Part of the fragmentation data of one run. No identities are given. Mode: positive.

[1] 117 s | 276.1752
72.938:70 85.955:55 90.055:999 123.081:59 169.085:59 180.888:271 197.891:156 208.883:202 209.148:47 226.894:150 252.872:117

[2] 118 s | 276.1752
66.949:48 89.066:42 90.055:999 123.080:76 174.075:41 180.888:51 185.097:42 208.883:66 226.893:46 238.790:52 249.048:44 252.872:147

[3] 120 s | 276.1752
90.055:999 95.061:40 99.044:46 123.080:78 145.051:41 187.097:103 208.882:89 226.894:75 250.013:35 252.872:114

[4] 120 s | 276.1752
59.042:35 90.055:999 95.086:39 99.044:43 123.080:93 151.076:61 174.969:81 180.888:140 187.096:53 193.246:37 197.891:75 203.839:36 208.883:219 215.901:76 224.221:34 226.893:178 252.872:226

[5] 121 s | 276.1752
72.938:35 90.055:999 123.081:54 151.075:34 169.086:52 174.968:53 180.888:198 187.096:47 197.891:59 208.883:228 226.893:193 241.105:44 252.873:330

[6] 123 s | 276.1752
72.938:65 81.070:40 90.055:999 123.081:51 151.075:37 169.086:50 174.970:33 180.888:267 187.097:49 197.891:90 198.898:34 208.883:204 226.893:131 245.156:30 252.873:104

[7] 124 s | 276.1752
90.055:999 95.086:45 101.060:33 123.081:91 151.076:37 169.086:32 180.888:95 187.097:68 208.883:117 226.894:108 241.108:39 241.143:38 252.873:134 258.171:37

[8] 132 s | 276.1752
55.935:33 72.938:125 90.055:268 90.948:33 95.049:31 101.060:35 179.881:35 180.888:758 190.872:32 197.891:344 198.899:62 208.883:911 214.892:35 215.901:124 226.893:912 231.899:51 252.872:999 253.879:59

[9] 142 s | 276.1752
72.938:153 90.055:351 162.877:42 179.880:55 180.888:667 190.872:58 197.891:339 198.899:57 208.883:999 214.892:36 215.901:85 226.893:825 231.899:62 249.908:33 252.872:938 253.879:49 258.099:52 259.118:39

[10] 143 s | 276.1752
72.938:86 90.055:866 90.948:47 95.049:39 174.969:45 180.888:446 190.873:39 195.102:38 197.891:250 208.883:811 211.132:38 215.901:70 226.893:600 231.899:43 241.106:44 252.846:39 252.873:999 270.885:38

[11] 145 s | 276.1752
90.055:999 95.050:35 111.080:36 163.112:45 180.889:48 197.890:34 205.122:33 208.883:112 223.133:46 226.894:111 241.107:55 241.143:70 252.873:193 259.154:40

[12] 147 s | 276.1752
72.938:112 90.055:999 97.065:43 99.044:44 111.081:42 163.112:40 180.888:569 190.873:45 197.891:223 198.899:41 208.883:757 215.901:77 223.133:51 226.893:612 231.900:36 241.143:55 252.873:819 259.154:50

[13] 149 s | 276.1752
72.938:112 90.055:836 97.065:42 111.080:54 180.888:482 197.891:233 198.898:60 205.122:41 208.883:776 215.901:64 223.132:78 226.893:705 241.143:90 249.910:41 252.872:999 253.878:45 259.118:42 259.153:59

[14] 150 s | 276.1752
72.938:155 90.055:409 97.065:39 99.044:54 180.888:584 190.872:44 197.891:274 198.898:66 208.883:909 215.901:110 223.133:67 226.893:723 231.899:59 241.143:86 252.872:999 253.877:41 259.153:48 276.179:54

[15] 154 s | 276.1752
72.938:128 90.055:69 99.044:44 111.081:58 174.969:36 180.888:471 197.891:238 198.899:59 208.883:786 215.902:79 223.095:34 223.133:61 226.893:638 231.899:52 241.107:41 241.143:77 252.872:999 259.154:42

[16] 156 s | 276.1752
72.938:103 97.065:74 99.044:76 111.080:72 177.091:68 180.888:411 197.891:206 205.122:79 208.883:787 215.901:95 223.097:90 223.133:115 226.894:653 231.898:64 241.107:46 241.143:191 252.872:999 259.154:67

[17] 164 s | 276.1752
72.938:135 95.086:44 97.065:91 111.080:99 139.075:50 180.888:580 190.873:43 197.891:250 198.898:56 205.122:114 208.883:867 215.901:88 223.133:145 226.893:774 231.899:51 241.143:161 252.872:999 259.153:90

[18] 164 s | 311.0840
69.034:999 70.066:496 71.050:505 81.070:607 93.070:629 95.050:549 95.086:562 97.065:451 99.044:508 99.081:506 107.086:858 109.065:480 119.086:510 123.081:585 125.060:582 125.096:985 211.075:920 293.174:449

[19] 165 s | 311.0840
69.034:801 71.050:522 81.070:624 93.070:646 95.049:598 95.086:761 97.065:470 99.044:592 105.070:633 107.086:687 109.065:510 109.101:501 119.086:500 123.081:473 125.096:999 149.096:460 211.075:512 293.174:450

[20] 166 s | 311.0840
69.034:659 81.070:647 93.070:670 95.049:700 95.086:720 99.044:486 105.070:492 107.086:796 109.065:483 116.062:570 117.070:538 119.086:592 125.060:544 125.096:999 137.060:796 151.039:517 211.075:526 293.175:528

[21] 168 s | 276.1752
71.050:95 72.938:168 99.044:297 145.062:71 158.068:69 180.888:609 186.100:102 197.891:358 205.122:69 208.883:895 215.900:134 216.074:223 223.132:154 226.893:764 231.899:77 234.084:73 241.143:403 252.873:999

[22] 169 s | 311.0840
69.034:703 71.050:596 81.070:631 93.070:811 95.050:636 95.086:595 99.044:789 107.086:686 109.065:650 116.062:601 117.070:821 123.044:713 123.081:770 125.096:999 151.039:689 189.127:579 275.201:651 293.174:550

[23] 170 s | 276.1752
72.938:178 90.948:46 95.086:48 99.044:140 180.888:645 189.127:48 190.130:113 197.891:254 198.899:61 208.883:999 215.901:115 216.073:66 223.133:67 226.893:813 231.899:112 241.107:112 241.144:124 252.872:952

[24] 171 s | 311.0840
69.034:684 71.050:608 81.070:652 93.070:781 95.086:676 97.065:552 99.044:921 105.070:521 107.086:828 109.065:726 119.086:558 123.080:962 125.060:496 125.096:999 127.112:550 149.096:603 189.127:745 275.202:793

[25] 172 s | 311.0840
69.034:645 71.050:571 81.070:563 93.070:695 95.050:497 95.086:579 97.065:462 99.044:839 105.070:495 107.086:703 109.065:599 123.080:760 125.060:538 125.096:999 137.060:555 209.117:499 275.202:513 293.137:569

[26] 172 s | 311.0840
69.034:760 81.070:712 93.070:697 95.049:644 95.086:707 97.065:570 99.044:779 105.070:581 107.086:811 109.065:634 123.081:732 125.060:618 125.096:999 137.060:799 209.117:560 275.202:603 293.138:976 293.176:561

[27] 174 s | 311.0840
69.034:747 71.050:539 81.070:668 93.070:886 95.050:570 95.086:608 97.065:581 99.044:827 105.070:556 107.086:665 109.065:562 119.086:602 123.081:702 125.060:695 125.096:866 137.060:545 293.138:999 293.176:533

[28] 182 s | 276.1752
71.050:90 72.938:138 99.044:250 107.086:73 125.096:203 143.107:73 180.888:593 190.131:44 190.873:50 197.891:300 208.883:946 215.901:67 226.893:710 231.899:71 241.143:101 249.910:53 252.872:999 253.877:46

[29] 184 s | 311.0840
69.034:645 81.070:770 93.070:753 95.049:653 95.086:775 99.044:831 107.086:699 109.065:884 123.081:880 125.060:593 125.096:950 137.060:602 165.091:632 166.122:537 181.050:999 208.169:545 275.164:792 293.175:621

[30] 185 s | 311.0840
69.034:695 71.050:550 81.070:614 93.070:844 95.050:686 95.086:589 97.065:523 99.044:862 107.086:734 109.065:780 109.102:530 123.081:999 125.060:506 125.096:746 166.122:677 208.169:680 267.217:535 275.164:570

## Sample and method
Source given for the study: chemicals
Acquired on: Q Exactive Plus
Time: 10080 min
Material: cyclobenzaprine
Setting: Metal surface
Dose: 0.05 uM
Project: Swabbing Project Massive Documents data
Accession: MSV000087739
